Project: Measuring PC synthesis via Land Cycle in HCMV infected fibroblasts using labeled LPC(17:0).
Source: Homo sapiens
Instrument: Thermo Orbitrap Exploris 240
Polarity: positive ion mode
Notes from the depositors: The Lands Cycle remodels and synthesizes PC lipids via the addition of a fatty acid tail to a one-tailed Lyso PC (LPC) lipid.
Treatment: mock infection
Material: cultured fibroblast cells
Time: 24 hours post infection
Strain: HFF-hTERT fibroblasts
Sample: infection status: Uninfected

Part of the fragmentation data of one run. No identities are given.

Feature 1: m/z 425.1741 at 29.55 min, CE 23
# mass/charge abundance
90.1096 0.15
141.9171 0.18
191.1020 0.18
202.0780 1.00
231.7386 0.18
300.2409 0.16
341.6628 0.19
425.1745 0.49

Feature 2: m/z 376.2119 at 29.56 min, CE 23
# mass/charge abundance
51.0769 0.17
63.0185 0.17
200.8021 0.17
202.0781 1.00
203.0847 0.21
226.0367 0.17
228.9680 0.39
279.1190 0.17
354.2603 0.19

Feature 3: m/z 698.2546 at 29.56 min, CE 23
# mass/charge abundance
147.9308 0.14
202.0777 1.00
273.8850 0.16
310.1857 0.15
326.8561 0.17
335.0514 0.15
426.0837 0.15
581.5370 0.15
669.9932 0.16

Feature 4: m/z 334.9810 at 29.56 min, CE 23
# mass/charge abundance
70.9320 0.20
93.9042 0.19
182.1381 0.18
188.9444 0.16
202.0780 1.00
232.9803 0.17
281.7720 0.17

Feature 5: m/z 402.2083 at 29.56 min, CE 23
# mass/charge abundance
75.8815 0.16
106.0952 0.20
202.0781 1.00
203.0822 0.24
281.9741 0.18
330.7591 0.18

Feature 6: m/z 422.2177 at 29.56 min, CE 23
# mass/charge abundance
164.0798 0.13
189.1458 0.13
197.2250 0.13
202.0778 1.00
383.1422 0.14

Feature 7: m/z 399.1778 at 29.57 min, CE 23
# mass/charge abundance
59.2846 0.02
71.7426 0.02
115.2185 0.02
165.7807 0.02
199.5430 0.02
202.0781 0.10
228.8397 0.02
399.1777 1.00

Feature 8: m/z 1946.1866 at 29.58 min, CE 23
# mass/charge abundance
202.0776 1.00
298.8773 0.17
453.0797 0.17
527.9597 0.15
873.2161 0.16
882.6650 0.17

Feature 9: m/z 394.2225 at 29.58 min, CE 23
# mass/charge abundance
67.4604 0.77
77.1138 0.83
94.9916 1.00
103.5318 0.88
105.5932 0.85
109.1021 0.76
152.7067 0.97
165.3488 0.83
166.4098 0.81
361.4973 0.78

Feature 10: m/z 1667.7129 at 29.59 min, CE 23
# mass/charge abundance
155.1820 0.83
199.9426 0.84
219.6730 0.92
274.1283 0.90
375.2705 1.00
384.4066 0.82
434.9322 0.93
581.4503 0.87
693.0182 0.91
961.7827 0.88

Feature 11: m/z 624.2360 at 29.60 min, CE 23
# mass/charge abundance
112.0342 0.49
129.0125 0.58
202.0895 1.00
203.2490 0.53
295.9340 0.48

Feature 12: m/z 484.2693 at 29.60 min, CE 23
# mass/charge abundance
51.5554 0.23
51.6038 0.26
51.7262 0.25
67.1340 0.32
76.8071 0.28
125.5522 0.27
185.6510 0.26
484.2763 1.00

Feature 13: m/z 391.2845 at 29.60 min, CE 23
# mass/charge abundance
121.8742 0.63
170.8886 0.71
228.9582 0.82
228.9714 1.00
236.0267 0.56
380.9360 0.62

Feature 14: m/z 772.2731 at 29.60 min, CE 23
# mass/charge abundance
80.9478 0.95
89.0608 0.70
188.1012 1.00
196.0141 0.67
206.7699 0.69
378.7533 0.65
418.6810 0.78
472.2549 0.81

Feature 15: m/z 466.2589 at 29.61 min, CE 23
# mass/charge abundance
106.9430 0.81
141.0433 0.68
171.9391 0.83
177.0210 0.79
228.9687 0.75
263.0663 0.77
301.3517 0.89
377.7674 0.82
436.1717 1.00

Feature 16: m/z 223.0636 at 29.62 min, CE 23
# mass/charge abundance
52.1923 0.13
53.5648 0.16
54.1222 0.16
65.7570 0.14
102.6726 0.16
104.2041 0.16
130.2910 0.16
187.9319 0.16
207.5794 0.19
223.0638 1.00

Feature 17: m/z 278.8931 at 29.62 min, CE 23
# mass/charge abundance
225.8662 1.00
245.1777 0.72

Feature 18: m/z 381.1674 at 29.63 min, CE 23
# mass/charge abundance
126.8725 0.05
164.0216 0.05
202.0895 0.11
228.9643 0.06
381.1669 1.00

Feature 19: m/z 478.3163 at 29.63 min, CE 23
# mass/charge abundance
61.2712 0.76
64.6449 0.91
64.8342 0.81
69.4713 0.79
72.7159 1.00
80.5934 0.92
81.4985 0.91
131.3431 0.90
203.4939 0.85
413.7435 0.86

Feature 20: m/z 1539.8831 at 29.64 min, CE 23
# mass/charge abundance
270.1236 0.83
283.6074 0.86
295.0869 0.88
314.0450 1.00
338.1914 0.92
419.9160 0.93
772.1119 0.98
812.3946 0.87

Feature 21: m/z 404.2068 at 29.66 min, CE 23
# mass/charge abundance
52.1498 0.92
61.2148 0.85
62.8325 0.86
70.3772 0.96
78.3496 1.00
102.3983 0.91
163.6326 0.92
173.9043 0.92
183.2880 0.92
228.9644 0.99

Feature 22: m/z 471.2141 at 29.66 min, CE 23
# mass/charge abundance
88.0071 0.13
118.0490 0.14
316.8296 0.14
430.9067 0.16
438.2892 0.15
471.2139 1.00

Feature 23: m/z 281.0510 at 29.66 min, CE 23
# mass/charge abundance
72.9257 0.36
146.0495 0.37
169.9002 0.36
176.9495 0.37
202.0895 0.52
241.2807 0.33
281.0516 1.00

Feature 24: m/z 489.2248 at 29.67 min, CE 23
# mass/charge abundance
62.4488 0.06
100.9585 0.05
142.7796 0.04
280.0412 0.06
489.2252 1.00

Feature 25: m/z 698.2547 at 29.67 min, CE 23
# mass/charge abundance
97.9077 0.71
98.0014 0.72
110.9804 0.77
130.9011 0.84
176.0731 0.85
436.9659 0.96
521.1202 0.83
643.9206 1.00

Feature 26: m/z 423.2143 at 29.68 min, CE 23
# mass/charge abundance
68.0103 0.04
139.8768 0.04
196.1607 0.05
202.0894 0.08
222.9472 0.04
246.0739 0.04
331.2853 0.05
423.2137 1.00

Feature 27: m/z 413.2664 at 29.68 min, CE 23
# mass/charge abundance
76.9571 0.11
168.1596 0.12
202.0894 0.15
231.9699 0.11
413.2654 1.00

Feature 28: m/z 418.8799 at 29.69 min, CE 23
# mass/charge abundance
50.9266 0.80
60.0924 0.84
62.0134 0.86
90.1183 0.76
151.1705 0.77
151.8414 0.94
215.8106 1.00
359.0228 0.95
397.8958 0.79

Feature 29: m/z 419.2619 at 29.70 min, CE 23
# mass/charge abundance
58.9799 0.36
77.9961 0.38
112.9100 0.32
228.9605 1.00
228.9757 0.61

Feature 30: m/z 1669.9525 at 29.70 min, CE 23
# mass/charge abundance
150.2411 0.29
152.7089 0.29
157.2876 0.28
199.5174 0.29
202.0894 0.46
228.9602 1.00
236.4040 0.27
384.6945 0.28
426.9118 0.31
772.9263 0.29
